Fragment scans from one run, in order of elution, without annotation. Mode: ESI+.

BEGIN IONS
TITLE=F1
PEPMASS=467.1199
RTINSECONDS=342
121.0664 16
202.1156 14
279.0051 12
279.1877 12
289.1057 14
290.2560 14
409.1610 100
410.1664 32
410.4732 12
440.2365 12
END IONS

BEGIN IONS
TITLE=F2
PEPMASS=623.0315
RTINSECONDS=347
282.2784 52
409.1600 71
416.9544 40
434.9887 42
455.9893 49
478.0017 39
494.0033 37
540.0103 100
558.0242 59
623.0329 96
END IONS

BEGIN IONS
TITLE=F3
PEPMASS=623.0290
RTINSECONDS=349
177.8250 29
283.2923 28
294.2761 25
415.9717 38
453.1833 49
455.9887 29
540.0034 100
541.0096 36
621.3986 27
623.0332 75
END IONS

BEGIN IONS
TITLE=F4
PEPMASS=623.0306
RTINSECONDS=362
230.9665 18
354.9360 23
409.1772 31
415.9826 19
477.9901 19
494.7635 18
540.0081 63
558.0242 37
558.0596 21
623.0300 100
END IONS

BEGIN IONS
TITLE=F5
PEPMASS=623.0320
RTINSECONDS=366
187.9477 19
204.9700 21
393.9659 22
437.1924 23
478.0007 45
540.0103 100
558.0174 22
610.8073 20
621.4402 18
623.0271 56
END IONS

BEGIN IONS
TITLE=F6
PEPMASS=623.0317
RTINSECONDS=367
184.0737 26
329.9612 26
393.9728 25
397.1952 30
437.1925 73
438.1935 40
477.9887 40
540.0078 100
558.0284 30
623.0349 78
END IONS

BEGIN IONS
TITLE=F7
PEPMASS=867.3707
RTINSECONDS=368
257.0110 3
326.9691 3
437.1977 4
438.2015 3
440.1946 4
453.1664 100
454.1694 25
455.1729 19
456.1747 4
END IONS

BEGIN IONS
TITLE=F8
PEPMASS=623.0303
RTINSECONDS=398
84.0938 31
164.9328 32
206.9641 31
231.0356 33
310.0131 30
355.1415 32
460.3638 29
540.0013 100
558.0129 35
623.0356 77
END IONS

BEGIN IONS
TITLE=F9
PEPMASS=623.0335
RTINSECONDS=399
112.0902 23
413.9766 23
475.9961 32
477.9898 64
478.9822 24
540.0049 51
558.0131 24
621.0962 23
621.2997 36
623.0245 100
END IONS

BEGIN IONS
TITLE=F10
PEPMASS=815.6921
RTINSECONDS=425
98.9844 7
105.9904 8
184.0733 100
185.0748 8
198.8620 8
465.2437 8
633.5739 8
673.6016 9
693.2076 7
774.1348 8
END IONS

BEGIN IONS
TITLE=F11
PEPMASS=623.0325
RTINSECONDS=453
93.9594 57
291.9492 58
300.9530 56
331.2318 56
331.9630 61
415.9648 74
455.9997 58
475.9843 57
540.0081 100
558.0161 82
END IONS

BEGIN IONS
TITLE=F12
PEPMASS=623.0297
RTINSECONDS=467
115.9020 30
184.0751 36
352.9392 30
441.4053 32
456.0050 39
496.0026 30
511.0340 32
540.0096 86
558.0193 32
623.0310 100
END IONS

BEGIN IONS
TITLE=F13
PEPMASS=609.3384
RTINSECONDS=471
135.0042 7
167.0791 9
181.1564 8
264.2601 8
274.2538 7
312.2608 8
368.1984 8
425.3995 11
474.9924 7
609.3369 100
END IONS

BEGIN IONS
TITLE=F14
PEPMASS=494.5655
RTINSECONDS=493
85.0409 12
226.1970 13
251.0465 16
307.1105 18
308.1045 16
363.1746 23
383.2560 13
443.8767 13
492.5376 13
494.5660 100
END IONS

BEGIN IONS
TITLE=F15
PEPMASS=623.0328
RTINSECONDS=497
130.0660 55
251.1491 57
277.1485 55
282.2849 59
313.2733 56
393.1842 66
537.3551 57
540.0083 76
558.0190 61
623.0292 100
END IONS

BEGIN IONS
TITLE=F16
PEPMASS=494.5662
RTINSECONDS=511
132.9889 6
162.0587 6
177.1448 7
184.0742 7
242.2488 6
250.1522 6
270.3153 6
363.1704 9
364.1826 7
494.5646 100
END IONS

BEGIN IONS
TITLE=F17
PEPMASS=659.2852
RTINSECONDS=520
168.1807 10
184.0790 10
475.1440 10
497.2732 10
533.2939 10
561.4987 11
582.2552 16
583.2448 13
604.3203 10
659.2858 100
END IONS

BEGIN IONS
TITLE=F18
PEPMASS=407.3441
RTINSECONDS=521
182.0806 9
183.0825 9
184.0753 54
214.9876 10
264.2683 63
265.2619 12
325.7049 10
349.0841 9
368.3808 8
407.3405 100
END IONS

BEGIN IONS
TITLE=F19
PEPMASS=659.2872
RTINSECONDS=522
123.1137 7
138.0612 8
292.1050 8
319.1453 7
521.3406 6
551.3408 7
582.2346 8
583.2590 8
639.2977 9
659.2875 100
END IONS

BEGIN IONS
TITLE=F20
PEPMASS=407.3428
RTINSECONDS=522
72.9139 12
153.0006 12
183.1502 12
184.0740 46
264.2220 10
264.2687 31
280.2953 11
349.2393 10
373.2822 10
407.3447 100
END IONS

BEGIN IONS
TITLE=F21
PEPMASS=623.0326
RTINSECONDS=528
82.0810 54
264.2773 100
283.2815 50
352.9990 49
450.9872 46
493.9948 40
540.0014 53
558.0240 73
620.4943 59
623.0311 70
END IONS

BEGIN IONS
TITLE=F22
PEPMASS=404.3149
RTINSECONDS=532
86.0992 26
104.1100 32
120.0806 30
182.0847 67
184.0740 100
185.0839 28
264.0763 29
265.2787 33
345.2696 26
385.3838 30
END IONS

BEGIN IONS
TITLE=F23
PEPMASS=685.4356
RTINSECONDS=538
113.1218 15
124.1346 19
183.2145 18
184.0707 16
215.1306 17
265.0786 19
333.2026 15
391.2555 15
598.7289 16
685.4349 100
END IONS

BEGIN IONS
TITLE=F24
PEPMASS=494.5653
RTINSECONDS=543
186.9478 4
242.2841 6
260.2207 4
270.3178 6
362.1880 5
363.1958 6
390.3018 6
419.2633 4
478.5523 4
494.5660 100
END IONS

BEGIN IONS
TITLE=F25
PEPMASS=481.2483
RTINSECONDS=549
125.1065 13
139.1281 11
161.0176 10
184.0712 25
275.0964 16
277.2779 10
379.1538 12
425.1808 11
466.5310 11
481.2466 100
END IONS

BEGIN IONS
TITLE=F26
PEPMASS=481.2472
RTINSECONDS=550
89.0651 15
103.0639 13
259.2849 12
323.2915 13
345.2766 13
377.3055 14
409.9615 13
426.1861 12
435.2744 13
481.2478 100
END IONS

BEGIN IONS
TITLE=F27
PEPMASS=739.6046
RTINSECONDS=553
164.0125 12
184.0747 100
185.0775 40
381.2992 54
382.3012 13
385.2409 11
601.5115 24
603.5335 20
680.5001 12
683.4797 11
END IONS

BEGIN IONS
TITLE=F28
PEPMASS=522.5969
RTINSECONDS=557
123.1179 10
135.0459 8
160.9721 9
184.0765 9
269.1493 9
270.3237 14
366.7812 9
381.3282 9
502.5047 9
522.5973 100
END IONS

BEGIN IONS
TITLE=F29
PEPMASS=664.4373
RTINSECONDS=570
108.0859 60
186.0801 53
314.2661 52
316.2073 51
417.2502 49
607.3915 100
630.9659 48
644.6256 50
648.6262 55
649.3937 59
END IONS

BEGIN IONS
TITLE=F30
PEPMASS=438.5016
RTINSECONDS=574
85.1032 10
105.0716 12
129.1090 11
132.1099 11
212.2395 10
270.3084 13
385.2474 12
395.3238 10
436.3041 11
438.5016 100
END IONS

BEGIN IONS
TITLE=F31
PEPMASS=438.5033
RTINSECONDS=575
79.9289 12
87.0452 13
99.0815 14
108.0118 12
120.9857 12
242.2841 17
377.2097 14
395.3243 12
396.3367 12
438.5051 100
END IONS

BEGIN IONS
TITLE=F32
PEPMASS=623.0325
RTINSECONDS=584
252.2731 39
264.2722 100
331.9549 47
475.9944 36
520.0156 35
540.0064 70
558.0191 51
621.3936 39
621.4633 36
623.0293 93
END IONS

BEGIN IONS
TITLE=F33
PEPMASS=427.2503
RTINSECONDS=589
179.0012 68
180.9842 71
194.9961 100
196.9805 37
210.9913 39
214.9898 39
229.0030 50
247.0617 40
265.0707 39
427.2517 37
END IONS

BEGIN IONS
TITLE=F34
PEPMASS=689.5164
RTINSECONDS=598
125.1377 8
151.1546 9
213.1788 8
263.1049 9
415.2474 8
640.9527 8
686.4431 11
687.4003 10
687.4406 9
689.5189 100
END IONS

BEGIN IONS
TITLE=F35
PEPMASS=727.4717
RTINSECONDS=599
87.0454 31
184.0742 50
203.1301 29
229.1430 34
235.1574 28
261.1703 29
319.2101 45
666.4834 28
725.5627 29
727.4749 100
END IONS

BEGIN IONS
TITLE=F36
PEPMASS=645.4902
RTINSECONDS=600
133.0850 8
235.1634 7
262.2480 8
264.2719 11
286.3308 8
292.3018 7
356.7172 7
456.1561 7
601.5096 8
645.4913 100
END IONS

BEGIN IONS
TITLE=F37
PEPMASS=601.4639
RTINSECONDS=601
117.0927 16
123.1157 9
223.1342 9
252.2659 9
290.2561 12
292.2984 9
557.3621 10
590.2040 8
599.4376 10
601.4666 100
END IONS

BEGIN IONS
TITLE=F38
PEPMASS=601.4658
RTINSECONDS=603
124.0858 6
144.0667 6
207.0959 7
282.2884 7
423.2326 7
440.3405 6
441.3297 7
462.2770 6
599.5899 9
601.4625 100
END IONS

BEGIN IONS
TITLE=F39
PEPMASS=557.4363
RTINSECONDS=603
109.0989 8
112.0482 9
147.0525 8
214.1259 10
217.1265 9
497.2380 9
513.3504 9
515.3837 8
554.5569 12
557.4392 100
END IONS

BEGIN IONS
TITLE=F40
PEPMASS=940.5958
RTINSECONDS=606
194.1182 42
200.1296 47
232.9552 39
358.3667 40
406.2188 46
478.3384 48
738.5257 45
789.4740 45
885.5802 41
940.5988 100
END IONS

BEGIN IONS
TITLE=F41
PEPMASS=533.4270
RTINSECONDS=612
100.0773 49
166.0918 50
193.9997 46
242.2890 47
282.2819 95
362.1922 62
408.7861 66
491.3785 100
494.8483 51
533.4333 62
END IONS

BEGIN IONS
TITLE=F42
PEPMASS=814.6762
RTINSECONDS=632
184.0748 100
185.0793 20
264.2720 43
604.6062 19
616.6042 34
617.6086 23
634.6176 25
635.6185 19
797.6745 19
812.4957 20
END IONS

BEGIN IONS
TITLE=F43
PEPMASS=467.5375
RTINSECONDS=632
164.1529 8
213.1498 9
229.2809 9
243.3015 8
245.0627 9
322.3424 9
325.2247 9
326.3143 13
427.2007 10
467.5377 100
END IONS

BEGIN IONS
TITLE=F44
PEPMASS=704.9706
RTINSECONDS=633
184.0752 100
185.0766 20
229.1409 20
235.1648 12
287.6913 14
482.2555 12
561.5256 10
702.4586 11
702.5927 10
704.9727 13
END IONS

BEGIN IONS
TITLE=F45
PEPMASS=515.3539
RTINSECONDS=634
124.1146 12
138.1357 12
147.9361 11
195.0001 12
299.6816 12
324.2896 14
363.1697 22
477.3091 11
512.4097 11
515.3506 100
END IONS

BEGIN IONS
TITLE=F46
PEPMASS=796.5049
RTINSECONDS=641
115.0752 16
157.1290 14
184.0724 16
265.1334 16
303.0979 14
611.4640 18
655.5074 14
738.5544 100
739.5555 36
793.4870 16
END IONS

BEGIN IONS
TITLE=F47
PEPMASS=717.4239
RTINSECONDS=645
264.2685 100
265.2693 28
481.2513 23
497.2818 26
518.4954 45
536.5031 24
669.4014 47
670.4025 38
702.4007 44
717.4300 34
END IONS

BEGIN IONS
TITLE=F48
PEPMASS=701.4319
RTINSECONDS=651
139.0721 7
184.0772 32
185.0815 7
186.1269 9
335.0345 7
385.7475 8
503.4999 7
641.5187 9
698.9479 8
701.4310 100
END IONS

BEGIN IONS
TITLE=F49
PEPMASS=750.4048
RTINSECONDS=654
131.0309 13
494.5052 13
591.3708 13
605.5526 19
606.5701 14
709.3765 100
710.3799 34
711.3782 51
712.3800 16
748.5045 23
END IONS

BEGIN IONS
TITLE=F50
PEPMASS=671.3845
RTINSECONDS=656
154.9763 14
249.1656 12
284.2827 12
287.1757 12
339.2953 12
387.1889 13
617.5129 14
617.5574 13
652.9608 13
671.3852 100
END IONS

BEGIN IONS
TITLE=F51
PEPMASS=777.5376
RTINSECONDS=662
117.0926 54
137.1118 28
157.1065 33
177.1178 29
184.0739 28
235.1587 38
597.4800 37
612.4543 30
721.4833 100
775.5623 62
END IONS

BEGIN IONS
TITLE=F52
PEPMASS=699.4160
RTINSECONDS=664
101.0658 9
117.0948 10
184.0758 22
264.2705 9
282.2783 11
577.5096 11
631.4907 12
642.5585 9
679.5680 10
699.4161 100
END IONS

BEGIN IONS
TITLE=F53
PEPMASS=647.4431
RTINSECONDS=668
82.0667 18
200.1245 17
262.2594 15
264.2672 100
265.2724 27
282.2812 27
282.3256 15
622.3242 16
630.6168 19
647.4399 22
END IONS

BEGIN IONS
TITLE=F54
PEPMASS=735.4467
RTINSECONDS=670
97.0285 12
181.0873 13
184.0747 100
264.2705 21
438.5080 16
498.2945 13
615.4766 19
617.5087 16
620.5107 14
735.4420 62
END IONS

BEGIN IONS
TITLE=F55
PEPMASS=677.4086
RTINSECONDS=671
80.9487 19
393.2600 17
439.3784 17
465.6562 17
493.0149 18
577.5195 19
629.5605 17
663.4548 18
675.5211 23
677.4042 100
END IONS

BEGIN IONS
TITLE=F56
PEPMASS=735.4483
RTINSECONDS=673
145.9984 13
177.0542 17
184.0739 100
185.0814 24
272.2034 13
328.3540 15
335.1498 13
497.2835 37
597.4818 19
735.4492 62
END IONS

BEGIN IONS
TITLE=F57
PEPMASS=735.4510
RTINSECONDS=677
147.0885 17
164.0118 42
164.0330 18
167.9848 15
184.0743 100
276.1004 15
587.3235 19
597.4755 17
618.5151 18
665.4381 16
END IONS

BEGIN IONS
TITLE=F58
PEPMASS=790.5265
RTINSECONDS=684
120.9672 14
157.1183 17
164.0101 20
175.1417 14
184.0747 100
185.0688 13
186.0891 13
627.5294 20
649.5178 13
650.5215 23
END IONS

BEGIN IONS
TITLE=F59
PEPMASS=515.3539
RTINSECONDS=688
162.0506 11
173.0541 15
256.2648 23
277.7941 12
283.2605 14
291.7917 14
339.1685 13
359.8132 15
512.5107 20
515.3553 100
END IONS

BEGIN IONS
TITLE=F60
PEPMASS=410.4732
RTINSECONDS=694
158.9613 9
160.1087 10
191.1174 14
200.8678 9
256.2984 10
293.1323 9
295.3042 10
372.1658 9
408.4148 14
410.4718 100
END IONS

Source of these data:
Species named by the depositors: Homo sapiens
Mass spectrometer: maXis
Preparation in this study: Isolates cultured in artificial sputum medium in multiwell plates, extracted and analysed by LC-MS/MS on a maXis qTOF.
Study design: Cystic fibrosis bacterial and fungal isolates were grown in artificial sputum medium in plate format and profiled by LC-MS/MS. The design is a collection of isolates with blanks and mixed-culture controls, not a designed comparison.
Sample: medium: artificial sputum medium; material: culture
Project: CF Strains ASM Media
Tags: Cystic Fibrosis, isolates, pathogen
